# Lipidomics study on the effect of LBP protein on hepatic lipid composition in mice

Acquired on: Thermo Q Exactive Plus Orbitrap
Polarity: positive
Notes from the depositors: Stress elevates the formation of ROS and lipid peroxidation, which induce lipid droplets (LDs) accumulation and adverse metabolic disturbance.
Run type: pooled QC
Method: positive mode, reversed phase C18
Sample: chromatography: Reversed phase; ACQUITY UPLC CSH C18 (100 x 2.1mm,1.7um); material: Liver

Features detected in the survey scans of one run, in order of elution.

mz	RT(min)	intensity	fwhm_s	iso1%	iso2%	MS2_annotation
972.8984	17.14	2.3e7	5	74	-
907.7766	17.14	1.6e7	6	63	-
301.5425	17.14	1.2e7	11	-	-
928.8362	17.15	8.8e8	5	65	23	TG 56:4, C59H106O6 [M+NH4]+
1720.4741	17.15	1.4e7	3	157	-
874.8609	17.15	1.3e7	4	52	-
1012.9337	17.15	1.2e7	4	71	-
978.8520	17.16	3.0e7	5	67	-	C63H112NO6+
933.7909	17.16	1.9e7	4	72	-
998.9146	17.16	1.4e7	4	64	-
980.8680	17.18	6.0e7	8	73	30	TG 60:6, C63H110O6 [M+NH4]+
952.8372	17.18	5.5e7	4	67	-	TG 58:6, C61H106O6 [M+NH4]+
954.8523	17.19	2.2e8	10	65	-	TG 58:5, C61H108O6 [M+NH4]+
900.8054	17.19	2.6e7	11	-	-
890.8208	17.21	1.3e9	5	63	22	TG 53:2, C56H104O6 [M+NH4]+
864.8056	17.21	4.5e8	5	60	20	TG 51:1, C54H102O6 [M+NH4]+
916.8365	17.21	2.8e8	6	66	30	TG 55:3, C58H106O6 [M+NH4]+
895.7768	17.21	2.4e7	5	73	26
591.5380	17.21	1.8e7	5	53	13	C38H71O4+
222.7022	17.21	1.8e7	5	23	-
222.9529	17.21	1.2e7	5	-	-
942.8524	17.22	2.7e7	7	70	-	TG 57:4, C60H108O6 [M+NH4]+
838.7900	17.22	2.5e7	4	63	21	TG 49:0, C52H100O6 [M+NH4]+
860.8111	17.24	1.5e7	5	84	-	C55H106NO5+
834.7945	17.24	1.2e7	4	70	16	C53H100O5 [M+NH4]+
874.7901	17.26	9.0e7	11	58	-
848.7737	17.26	2.7e7	11	55	-	TG 50:2, C53H98O6 [M+NH4]+
901.8083	17.26	1.7e7	12	-	-
872.7746	17.26	1.6e7	11	60	-
886.8272	17.26	1.1e7	5	58	-	C57H108NO5+
914.8945	17.26	1.1e7	6	65	-
888.8786	17.28	3.7e7	4	63	-
369.3532	17.29	8.0e7	5	31	-	C27H45+
909.7915	17.29	2.7e7	5	52	-
935.8078	17.29	2.4e7	4	-	-
1000.9316	17.29	2.1e7	5	69	-
1014.9479	17.29	2.0e7	6	74	24
959.8822	17.29	1.3e7	11	-	-
930.8520	17.31	1.6e9	6	67	25
988.9314	17.31	4.3e7	7	62	25
974.9160	17.31	4.1e7	7	75	30
631.5695	17.31	3.7e7	5	50	10
232.7092	17.31	1.8e7	6	25	-
232.9600	17.31	1.2e7	5	-	-
904.8368	17.32	4.0e9	6	64	22	TG 54:2, C57H106O6 [M+NH4]+
226.2054	17.32	4.3e7	6	20	-
577.5218	17.32	4.0e7	7	47	-	C37H69O4+
226.2126	17.32	2.8e7	6	19	-
226.4561	17.32	2.7e7	6	-	-
603.5382	17.32	2.2e7	6	53	-	C39H72O5 [M+H-H2O]+
226.4634	17.32	1.7e7	6	-	-
878.8210	17.34	2.3e9	5	60	20	TG 52:1, C55H104O6 [M+NH4]+
605.5538	17.34	6.1e7	5	44	11	C39H73O4+
579.5373	17.34	2.4e7	5	53	-
219.7016	17.34	2.2e7	5	19	-
219.7085	17.34	1.6e7	4	20	-
219.9524	17.34	1.4e7	5	-	-
852.8052	17.36	1.7e8	5	63	18
1765.6221	17.36	3.9e7	5	120	69
948.8993	17.36	3.2e7	5	77	21
962.9147	17.36	3.0e7	5	69	27
1739.6054	17.36	2.8e7	5	108	-
956.8672	17.40	9.2e7	11	68	-	TG 58:4, C61H110O6 [M+NH4]+
780.7839	17.40	1.6e7	4	50	-
944.8678	17.43	6.1e7	5	72	31	TG 57:3, C60H110O6 [M+NH4]+
982.8838	17.43	2.5e7	9	65	-	TG 60:5, C63H112O6 [M+NH4]+
900.8051	17.43	1.7e7	29	-	-
918.8519	17.45	2.4e8	6	63	23	TG 55:2, C58H108O6 [M+NH4]+
923.8064	17.45	1.2e7	5	-	-
924.8077	17.45	1.2e7	6	40	-
892.8364	17.47	1.9e8	5	61	21	TG 53:1, C56H106O6 [M+NH4]+
836.8105	17.47	3.2e7	4	59	19	C53H102O5 [M+NH4]+
866.8209	17.47	1.8e7	4	59	21
563.5423	17.47	1.2e7	4	44	-
898.7904	17.47	1.2e7	9	52	-
862.8266	17.48	3.9e7	5	60	20	C55H108NO5+
888.8424	17.48	2.5e7	4	66	22
963.8389	17.52	1.6e7	4	49	-
958.8835	17.54	4.0e8	5	68	29	TG 58:3, C61H112O6 [M+NH4]+
937.8235	17.54	2.3e7	7	54	18
932.8680	17.55	1.3e9	5	66	23	TG 56:2, C59H110O6 [M+NH4]+
984.8994	17.55	2.9e7	7	76	-	TG 60:4, C63H114O6 [M+NH4]+
1002.9480	17.55	2.8e7	5	74	26
1016.9637	17.55	2.3e7	5	81	28
233.2136	17.55	1.8e7	5	23	-
233.4643	17.55	1.2e7	5	-	-
906.8524	17.57	1.3e9	5	64	21	TG 54:1, C57H108O6 [M+NH4]+
976.9314	17.57	3.0e7	5	67	24
633.5852	17.57	2.7e7	5	38	7	C41H77O4+
990.9468	17.57	2.5e7	5	68	28
577.5217	17.57	2.0e7	5	35	-	C37H69O4+
226.7096	17.57	1.6e7	6	21	-
880.8366	17.59	1.4e8	5	62	20	TG 52:0, C55H106O6 [M+NH4]+
911.8076	17.59	1.8e7	7	60	18
946.8836	17.65	3.7e7	6	65	28	TG 57:2, C60H112O6 [M+NH4]+
369.3531	17.65	2.0e7	4	33	3	C27H45+
920.8675	17.67	4.0e7	7	67	22	TG 55:1, C58H110O6 [M+NH4]+
864.8420	17.71	3.4e7	5	62	22	C55H106O5 [M+NH4]+
890.8577	17.71	2.6e7	6	65	26	C57H112NO5+
916.8736	17.71	1.3e7	6	68	-
